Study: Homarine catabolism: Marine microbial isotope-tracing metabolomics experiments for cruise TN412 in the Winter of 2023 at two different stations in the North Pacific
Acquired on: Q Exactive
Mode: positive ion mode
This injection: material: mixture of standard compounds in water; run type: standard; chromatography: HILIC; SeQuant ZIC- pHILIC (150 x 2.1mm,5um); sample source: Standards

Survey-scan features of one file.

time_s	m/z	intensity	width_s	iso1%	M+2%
809	252.012	3.4e4	7	-	-
809	649.883	2.8e4	19	-	-
809	203.007	2.8e4	18	-	-
809	188.032	2.2e4	7	-	-
809	95.050	1.1e5	7	-	-
809	354.099	4.0e4	15	-	-
810	275.028	3.5e4	12	-	-
810	144.138	2.3e4	5	-	-
810	315.007	2.2e4	13	-	-
811	502.914	3.1e4	11	-	-
812	60.058	4.1e4	18	-	-
812	140.107	2.7e4	25	-	-
812	499.951	2.5e4	39	-	-
812	101.028	2.2e4	5	-	-
812	126.092	2.1e4	18	-	-
812	255.984	2.1e4	9	-	-
813	60.045	9.3e4	155	-	-
813	141.091	2.2e4	58	-	-
814	279.001	4.0e4	22	-	-
814	290.269	2.5e4	11	-	-
814	98.978	2.3e4	26	-	-
814	84.056	2.0e4	24	-	-
815	302.065	4.5e4	10	-	-
815	257.267	2.8e4	99	-	-
815	341.104	2.1e4	27	-	-
816	160.023	3.7e4	32	-	-
816	115.076	3.1e4	141	-	-
816	240.998	2.9e4	9	-	-
816	137.082	2.7e4	40	-	-
816	101.028	2.5e4	6	-	-
817	349.055	5.8e4	13	-	-
817	77.039	3.6e4	26	-	-
817	454.961	3.5e4	30	-	-
817	234.185	2.9e4	177	-	-
817	163.033	2.1e4	26	-	-
818	117.102	2.8e4	34	-	-
818	142.048	2.0e4	12	-	-
819	496.917	2.7e4	18	-	-
819	67.042	2.1e4	10	-	-
820	196.961	2.9e4	25	-	-
820	382.130	2.5e4	21	-	-
820	233.980	2.4e4	15	-	-
820	184.057	2.3e4	51	-	-
820	320.109	2.2e4	24	-	-
820	731.852	2.1e4	9	-	-
822	286.071	8.7e4	11	-	-
822	134.027	2.5e4	8	-	-
822	280.998	2.2e4	8	-	-
823	88.022	5.3e4	9	-	-
823	60.058	3.9e4	14	-	-
823	153.091	2.1e4	15	-	-
823	109.076	2.0e4	22	-	-
824	74.061	8.8e4	126	-	-
824	269.018	2.2e4	11	-	-
825	94.546	9.3e4	9	-	-
825	101.028	2.9e4	13	-	-
825	245.057	2.1e4	10	-	-
826	278.994	3.5e4	14	-	-
826	415.981	3.4e4	84	-	-
826	648.885	2.3e4	21	-	-
826	280.990	2.0e4	11	-	-
827	77.039	4.5e4	9	-	-
827	343.295	2.1e4	21	-	-
828	87.056	2.4e4	11	-	-
828	155.107	2.3e4	25	-	-
829	91.543	4.9e4	27	-	-
829	213.016	3.8e4	13	-	-
830	252.996	2.4e4	15	-	-
831	248.053	3.5e4	6	-	-
831	603.894	2.2e4	8	-	-
831	327.001	2.0e4	10	-	-
832	93.070	6.1e4	17	-	-
832	294.022	3.4e4	13	-	-
832	355.934	2.2e4	18	-	-
833	453.999	4.0e4	12	46	55
833	365.060	3.5e4	13	-	-
833	342.044	2.9e4	7	-	-
833	180.087	2.6e4	7	-	-
833	167.107	2.6e4	57	-	-
833	290.269	2.4e4	18	-	-
833	339.264	2.1e4	12	-	-
834	278.063	8.6e4	13	-	-
834	470.003	3.3e4	15	-	-
834	140.011	3.1e4	8	-	-
834	261.037	1.1e5	12	-	-
834	324.033	6.6e4	14	-	-
835	428.037	9.8e4	18	-	-
835	468.017	3.8e4	19	-	-
835	116.011	3.2e4	12	-	-
835	150.027	2.6e4	52	-	-
835	283.019	2.2e4	12	-	-
836	450.006	5.8e4	14	-	-
836	77.039	4.3e4	17	-	-
836	241.004	3.4e4	91	-	-
836	492.035	3.2e4	19	-	-
836	267.976	2.9e4	54	-	-
836	283.006	2.9e4	8	-	-
836	243.016	2.8e4	49	-	-
838	151.097	2.2e4	18	-	-
839	491.033	8.8e4	18	-	-
839	414.980	7.0e4	95	-	-
839	216.095	6.0e4	94	-	-
839	112.051	2.4e4	6	-	-
839	310.026	2.3e4	14	-	-
840	63.064	2.1e4	8	-	-
841	354.978	2.1e4	12	-	-
842	140.021	3.3e4	16	-	-
842	137.082	2.8e4	19	-	-
842	172.152	2.4e4	9	-	-
843	60.058	3.8e4	23	-	-
843	308.990	3.7e4	53	-	-
844	81.045	5.6e4	47	-	-
844	439.994	3.0e4	48	-	-
844	156.983	2.5e4	40	-	-
844	232.984	2.2e4	10	-	-
844	90.526	2.0e4	12	-	-
845	139.123	3.8e4	148	-	-
845	105.104	2.8e4	20	-	-
845	182.024	2.4e4	54	-	-
845	144.052	2.1e4	8	-	-
846	94.546	1.1e5	28	-	-
846	500.949	3.5e4	33	-	-
846	124.051	3.0e4	11	-	-
847	193.134	2.5e4	31	-	-
847	382.130	2.4e4	16	-	-
847	118.035	1.1e5	111	-	-
847	126.041	9.1e4	487	-	-
847	101.071	3.0e4	72	-	-
847	523.895	2.7e4	19	-	-
847	97.065	2.4e4	30	-	-
847	153.091	2.3e4	11	-	-
847	269.018	2.1e4	18	-	-
848	239.985	7.4e4	51	23	-
848	259.008	2.8e4	39	-	-
848	222.112	2.3e4	16	-	-
848	140.997	2.2e4	9	-	-
848	98.978	2.1e4	33	-	-
849	116.989	4.5e4	51	-	-
849	329.964	3.4e4	84	-	-
849	544.938	3.0e4	14	-	-
849	416.978	3.0e4	15	-	-
849	120.972	2.6e4	67	-	-
849	130.086	2.4e4	82	-	-
849	605.892	2.2e4	23	-	-
849	339.264	2.1e4	14	-	-
849	199.006	2.0e4	9	-	-
850	101.028	3.0e4	22	-	-
850	195.974	2.3e4	44	-	-
850	163.033	2.1e4	6	-	-
851	143.107	2.7e4	19	-	-
851	233.981	2.6e4	20	-	-
852	77.039	4.8e4	7	-	-
852	165.113	3.0e4	23	-	-
852	183.033	2.2e4	61	-	-
854	82.066	6.7e4	27	-	-
854	397.415	2.7e4	12	-	-
854	181.122	2.4e4	34	-	-
855	369.135	5.3e4	19	-	-
855	648.885	3.1e4	37	-	-
855	234.133	2.3e4	16	-	-
855	714.027	2.3e4	11	-	-
856	368.114	4.3e4	21	-	-
857	185.026	3.4e4	26	-	-
857	567.062	2.7e4	9	-	-
857	141.091	2.5e4	26	-	-
858	283.050	5.5e4	23	-	-
858	273.163	4.3e4	29	-	-
858	355.119	4.1e4	31	-	-
858	214.971	3.7e4	23	-	-
858	76.076	3.1e4	15	-	-
858	611.013	2.4e4	6	-	-
859	94.546	1.0e5	16	-	-
859	196.961	2.7e4	43	-	-
859	343.295	2.4e4	16	-	-
859	142.002	7.5e4	181	-	-
859	77.039	4.7e4	5	-	-
860	91.030	3.5e4	18	-	-
860	79.042	2.9e4	26	-	-
860	83.039	2.4e4	19	-	-
860	81.070	2.4e4	22	-	-
860	61.079	2.4e4	8	-	-
860	112.051	2.2e4	32	-	-
861	311.065	4.2e4	21	-	-
861	542.940	3.4e4	44	-	-
861	353.280	2.7e4	22	-	-
861	475.934	2.3e4	9	-	-
862	439.994	2.9e4	16	-	-
862	438.998	2.8e4	66	-	-
862	280.999	2.5e4	9	-	-
862	97.089	2.4e4	52	-	-
863	94.066	8.3e4	30	-	-
863	93.070	8.2e4	77	-	-
863	499.952	3.5e4	32	-	-
863	503.912	3.2e4	7	-	-
863	67.042	2.6e4	33	-	-
864	123.007	2.9e4	48	-	-
864	108.081	2.8e4	13	-	-
864	199.006	2.5e4	26	-	-
864	523.895	2.4e4	22	-	-
864	307.956	2.3e4	20	-	-
